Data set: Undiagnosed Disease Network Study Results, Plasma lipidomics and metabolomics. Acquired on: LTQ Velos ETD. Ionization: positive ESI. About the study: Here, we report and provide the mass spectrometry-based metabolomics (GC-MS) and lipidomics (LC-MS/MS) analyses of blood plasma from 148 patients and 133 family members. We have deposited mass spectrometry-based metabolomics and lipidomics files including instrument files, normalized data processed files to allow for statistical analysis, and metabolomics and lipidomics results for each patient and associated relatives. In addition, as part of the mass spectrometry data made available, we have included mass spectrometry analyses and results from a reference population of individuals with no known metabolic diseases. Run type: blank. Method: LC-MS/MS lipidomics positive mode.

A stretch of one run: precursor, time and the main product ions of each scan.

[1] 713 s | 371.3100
peak_mz,Abund
101.0595,32
111.0438,70
128.9534,52
129.0545,100
133.0857,6
147.0654,22
268.2632,23
274.9101,6
285.0100,13
355.0697,15

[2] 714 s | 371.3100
peak_mz,Abund
111.0954,7
128.9781,39
147.0052,28
241.0850,31
259.1618,100
268.2725,9
353.2955,7
355.0511,30

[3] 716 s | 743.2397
peak_mz,Abund
309.3800,13
329.2233,11
371.1572,12
397.1152,12
458.7199,15
497.7482,11
540.2397,13
543.5362,11
555.4532,10
569.3296,14
573.9275,24
592.8922,9
599.1485,14
622.0222,19
623.6275,9
628.1355,18
643.5235,19
646.7958,17
649.6406,27
656.8868,21
658.2174,68
659.3016,10
661.2224,100
662.1860,18
671.8000,13
682.9495,25
684.7377,61
685.8236,42
699.2487,30
700.3401,33
705.5761,28
706.7789,23
724.5622,21
725.3452,50
726.5186,22
734.3721,17

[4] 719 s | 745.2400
peak_mz,Abund
222.2646,15
239.2644,18
339.3677,19
429.3983,22
430.6987,19
483.1010,32
545.2780,15
584.9431,17
588.3801,21
607.4370,17
617.9462,19
627.1202,14
630.3586,23
640.4651,39
641.5283,14
645.3185,25
659.1545,23
660.2520,100
661.1189,61
662.7746,76
663.4937,34
664.2455,17
667.3138,21
669.8231,33
674.3784,17
683.8089,21
685.3131,89
686.0598,30
687.1845,76
692.5284,21
701.4139,35
712.1705,34
725.5621,22
726.4855,46
727.5304,97
728.6833,17

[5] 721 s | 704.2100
peak_mz,Abund
209.2386,5
223.1250,24
225.0646,12
225.9641,5
282.1389,10
283.0760,7
296.9988,19
297.9593,8
299.0846,6
315.0976,10
355.1452,38
356.2314,10
357.1272,21
371.1974,51
372.1586,24
373.2240,50
429.1989,42
430.2075,36
431.2041,87
445.1402,51
446.2178,38
447.1500,100
463.3676,5
465.0597,8
503.8109,5
505.2492,6
521.2332,16
646.2361,7
651.1173,5
651.8928,7
653.0916,8
666.8484,5
668.6267,27
669.2876,83
686.7831,26
687.6885,5

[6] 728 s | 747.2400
peak_mz,Abund
199.0960,12
219.1316,11
302.1071,10
427.1497,13
463.2664,27
477.1815,19
492.3558,11
533.0127,14
547.5420,42
558.0178,10
560.5065,11
561.6016,15
577.4586,13
583.1203,15
604.9164,11
623.3829,11
646.9253,11
660.9575,28
662.0978,97
663.0076,14
665.2422,64
666.1005,11
674.8654,15
684.8920,33
686.9364,36
687.8470,24
688.9107,43
689.6713,21
703.1321,21
704.2532,13
707.0615,17
711.3223,17
728.6927,31
729.5462,100
730.5680,27
737.9331,14

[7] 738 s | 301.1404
peak_mz,Abund
100.8758,9
113.1240,10
137.1065,18
140.1168,7
163.1362,6
170.1309,10
190.1174,9
209.2283,4
219.1659,34
226.1911,5
239.1002,10
240.2326,60
245.2122,18
257.8640,9
259.2043,23
265.1895,15
273.1455,5
283.2879,100
284.2364,24
291.6886,24

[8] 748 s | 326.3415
peak_mz,Abund
87.8879,7
112.9812,9
125.0642,5
129.1137,12
150.1632,10
151.0923,6
157.1504,8
164.1809,11
170.1609,9
172.1084,7
174.9403,5
181.0389,5
183.1145,13
210.2222,10
211.1560,7
226.2876,5
236.0934,5
239.1738,76
241.0038,16
241.9688,11
244.2316,6
244.9630,19
251.0240,38
254.1981,10
265.2888,12
266.1805,15
267.1487,23
268.1440,15
281.1639,12
282.2036,12
283.0871,8
290.2105,19
306.1665,11
308.1234,100
309.1803,32
310.2227,7

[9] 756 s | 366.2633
peak_mz,Abund
179.2078,4
187.1650,5
205.2158,7
248.0824,8
279.1062,100
279.9814,5
281.0218,24
282.3174,8
285.1393,6
304.0363,7
306.2141,6
307.2535,10
308.2152,9
309.2732,11
323.2570,8
324.1123,12
331.3647,8
348.4060,27
349.3933,38

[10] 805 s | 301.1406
peak_mz,Abund
135.1487,13
140.0230,5
149.1894,7
163.1211,9
165.1886,7
204.9698,18
217.1688,30
217.9671,18
219.0571,21
227.1945,11
228.2717,12
229.0747,4
240.1915,100
241.0459,55
243.0378,47
245.2344,37
258.8706,9
260.1163,12
266.2951,6
273.1348,57
283.2981,92
284.3144,14

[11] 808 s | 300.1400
peak_mz,Abund
82.0587,10
106.0976,6
133.9783,8
164.9636,6
170.1316,7
201.1832,8
212.1836,11
218.1189,5
218.9743,5
241.1115,7
264.1546,14
265.2171,6
268.2190,10
268.8568,10
272.3021,8
282.1447,84
283.2737,100

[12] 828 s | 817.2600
peak_mz,Abund
238.2105,17
341.2756,15
473.5654,22
486.2982,22
525.4315,19
529.6693,17
545.3715,15
559.3344,20
586.5708,17
617.4490,19
652.1127,25
665.0308,36
675.0660,17
677.3332,51
686.3895,19
699.3845,16
701.2160,23
732.1818,100
732.8417,29
735.1163,100
735.7967,14
739.3974,15
740.7209,16
751.1059,23
757.0138,24
758.2012,15
759.1904,48
773.1660,18
774.0254,28
780.8813,14
781.6395,22
786.5331,42
798.6714,55
799.6880,54
800.6023,47
803.5603,41

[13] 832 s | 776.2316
peak_mz,Abund
149.0448,16
223.0639,26
225.0427,8
266.9972,8
281.0509,28
285.0095,33
299.0616,28
341.0180,28
355.0698,100
359.0279,36
371.1004,8
415.0364,5
429.0904,11

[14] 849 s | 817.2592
peak_mz,Abund
220.9140,7
254.2457,7
289.2185,8
469.2070,10
489.5216,11
490.9125,7
629.4747,7
643.5934,13
649.9392,7
665.8307,7
674.1771,10
675.2747,10
685.8595,7
696.1054,15
699.2579,6
703.0173,11
729.0928,15
732.1339,100
733.3024,41
735.3120,37
736.1718,9
741.6918,11
743.7776,8
753.1631,7
755.6915,29
757.1833,17
757.9401,16
759.0834,49
773.2742,22
778.9302,18
781.6012,11
782.6208,7
785.7561,12
799.0631,45
799.7601,22
800.6055,14

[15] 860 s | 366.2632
peak_mz,Abund
123.1260,5
163.1944,5
208.1286,5
226.0318,5
250.1687,5
252.2035,4
270.0769,6
279.1716,100
281.0066,13
284.1892,12
285.0534,7
306.1648,16
307.8274,7
308.9791,6
348.3293,46
349.2757,38
350.3282,7
357.6512,8

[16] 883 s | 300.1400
peak_mz,Abund
160.1735,6
170.0242,6
187.0428,8
194.0534,4
240.2178,20
241.2657,12
243.2876,6
244.9816,5
254.1063,11
268.3101,7
281.3499,12
282.2761,100
283.2262,53

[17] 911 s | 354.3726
peak_mz,Abund
103.1161,72
108.0033,5
116.1454,21
123.0735,9
130.0370,6
137.1112,6
158.1967,10
162.8719,9
175.0674,19
194.2080,9
222.2348,26
223.1517,13
226.2654,11
231.1459,11
236.2177,6
237.9362,8
239.2971,12
267.1855,24
268.1520,14
269.0512,44
269.9500,11
280.3491,11
281.0676,8
285.0182,5
294.0755,4
295.3070,27
296.8771,35
308.3851,5
310.2007,11
312.0743,37
313.1725,12
318.3522,15
321.9424,6
326.6852,11
336.2110,100
337.4019,33

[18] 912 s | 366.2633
peak_mz,Abund
138.9325,4
206.1164,6
226.1766,6
236.1278,4
251.1985,6
278.1912,7
279.1995,100
280.9525,37
281.9336,9
285.0914,10
306.0355,21
307.2313,13
308.2986,9
309.2565,12
322.2357,7
331.3852,8
348.2407,26
349.2184,29
366.2584,8

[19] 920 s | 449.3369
peak_mz,Abund
128.8763,17
142.1430,6
237.2895,8
263.1053,7
273.1187,6
283.1049,7
285.0641,47
290.3212,14
294.0850,6
309.0139,17
317.3690,12
321.3669,6
329.7318,9
330.9816,9
331.9907,7
347.2146,6
357.0922,7
361.3824,11
362.1653,8
363.7237,28
364.8531,48
366.9544,29
375.0257,12
389.1585,41
390.3771,22
391.3905,31
392.2064,14
403.3954,19
405.1717,7
413.4080,15
419.1196,8
420.2072,8
431.2823,100
432.1263,26
433.0430,15
441.2768,10

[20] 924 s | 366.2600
peak_mz,Abund
113.1273,5
123.1654,7
194.1167,7
205.0515,10
222.1928,5
226.1390,5
251.2298,6
261.9910,6
278.2781,4
279.0978,100
280.8833,40
282.0288,10
284.7036,32
297.2536,7
302.3710,6
306.0439,13
306.9598,8
308.0951,17
309.0527,5
310.3199,8
322.0555,5
322.9349,4
330.2089,7
331.3451,10
332.2190,4
334.3329,6
336.4117,8
348.3300,73
349.2972,40
350.1961,4

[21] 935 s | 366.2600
peak_mz,Abund
85.0956,4
123.0830,5
128.9236,6
142.9604,4
251.3018,8
278.0865,5
279.1485,100
281.0054,20
281.8454,10
284.1955,11
285.0649,19
296.2510,5
304.2412,6
305.1784,10
307.3415,11
308.0835,16
308.8513,12
310.2579,5
321.2211,9
324.2880,5
325.2927,7
331.2439,8
332.3445,4
338.1109,6
339.1721,4
348.3370,72
349.3429,62

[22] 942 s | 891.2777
peak_mz,Abund
291.2462,10
387.3752,17
436.9958,14
492.4055,15
573.6917,17
655.7881,16
681.5375,8
687.3753,13
690.7607,13
771.9391,8
773.6038,13
779.6311,21
781.5945,7
785.4530,12
788.8541,9
790.9350,8
795.1877,13
803.7584,24
804.7677,8
805.7549,100
806.6208,24
808.6353,37
809.3231,41
816.5895,10
823.2308,21
828.8816,29
830.6494,34
831.4208,40
833.0151,34
846.8702,20
855.4390,26
859.5292,17
863.0848,15
873.1841,27
873.8469,8
882.8217,31

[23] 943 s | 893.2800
peak_mz,Abund
311.7068,25
525.3935,20
541.3358,20
543.7563,13
548.6126,27
560.5920,19
569.2396,25
587.2495,11
647.5356,20
650.0161,18
689.5404,12
705.6801,13
727.1213,12
756.5968,27
759.1772,35
770.7058,28
771.5070,27
782.7571,14
789.2549,22
796.0996,13
806.2800,13
807.9925,100
808.9407,37
811.2891,95
829.4600,14
831.7602,50
833.0394,46
834.5547,56
835.3190,15
836.0112,47
848.8544,17
849.7160,21
857.7611,15
862.7063,15
874.9484,25
876.4988,28

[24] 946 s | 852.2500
peak_mz,Abund
281.0023,8
283.0214,6
341.1148,5
355.0369,42
356.0369,24
357.0327,35
371.0515,13
372.0586,8
373.0687,10
429.0604,8
430.0438,7
431.0673,10
445.0764,13
446.1805,7
447.0793,13
503.0448,10
504.1790,5
505.0935,14
579.1420,10
816.2687,19
817.2098,100

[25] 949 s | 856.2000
peak_mz,Abund
771.1275,40
774.1336,41
821.2350,100
838.5095,49

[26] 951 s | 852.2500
peak_mz,Abund
223.2091,4
267.0952,5
281.1741,8
282.0958,7
299.1368,4
355.1291,57
356.1588,18
357.1591,13
371.1204,13
372.0619,5
373.1501,12
429.1389,9
430.2635,5
431.1940,6
445.0933,6
446.3706,6
447.2122,9
503.1978,7
504.1951,10
505.2456,12
521.1708,4
579.0511,18
767.0781,4
815.5868,13
817.0911,100

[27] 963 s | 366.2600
peak_mz,Abund
140.0635,4
182.1557,5
199.0371,4
208.1028,4
219.1035,13
246.2381,5
253.0402,6
262.0473,6
263.9550,7
268.0725,7
277.2475,6
279.1977,100
280.9556,44
282.1765,15
284.2399,23
284.9233,5
295.1848,11
306.0645,8
306.7017,4
308.1734,11
322.3168,5
323.0418,6
326.0437,4
331.2122,20
348.2039,62
349.3638,54

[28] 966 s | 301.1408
peak_mz,Abund
107.9438,4
136.9974,8
151.0150,5
166.9632,6
171.0272,10
172.1562,17
177.1868,4
199.0910,6
209.0583,5
214.1828,11
217.2282,7
219.0050,5
231.1028,9
240.2714,68
241.1674,14
243.1471,15
245.0265,26
254.0619,10
255.2679,29
259.1017,15
261.0186,8
283.1685,100
284.1804,11
292.0099,7

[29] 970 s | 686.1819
peak_mz,Abund
128.9538,5
207.0319,5
223.0638,59
225.0429,20
266.9976,6
281.0510,45
285.0094,18
297.0814,8
299.0613,49
341.0177,13
355.0698,100
359.0273,12
371.1030,5
429.0893,17

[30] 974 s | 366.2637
peak_mz,Abund
149.1506,5
198.1851,6
202.1581,5
205.1364,7
217.1858,5
226.1837,6
274.1494,5
275.1656,5
278.1989,18
279.1987,100
280.9909,17
281.9801,9
284.2250,17
285.0102,14
306.1765,20
306.9342,5
308.0525,12
310.3727,5
322.4020,11
329.8593,9
330.8059,7
348.3302,34
349.3240,35
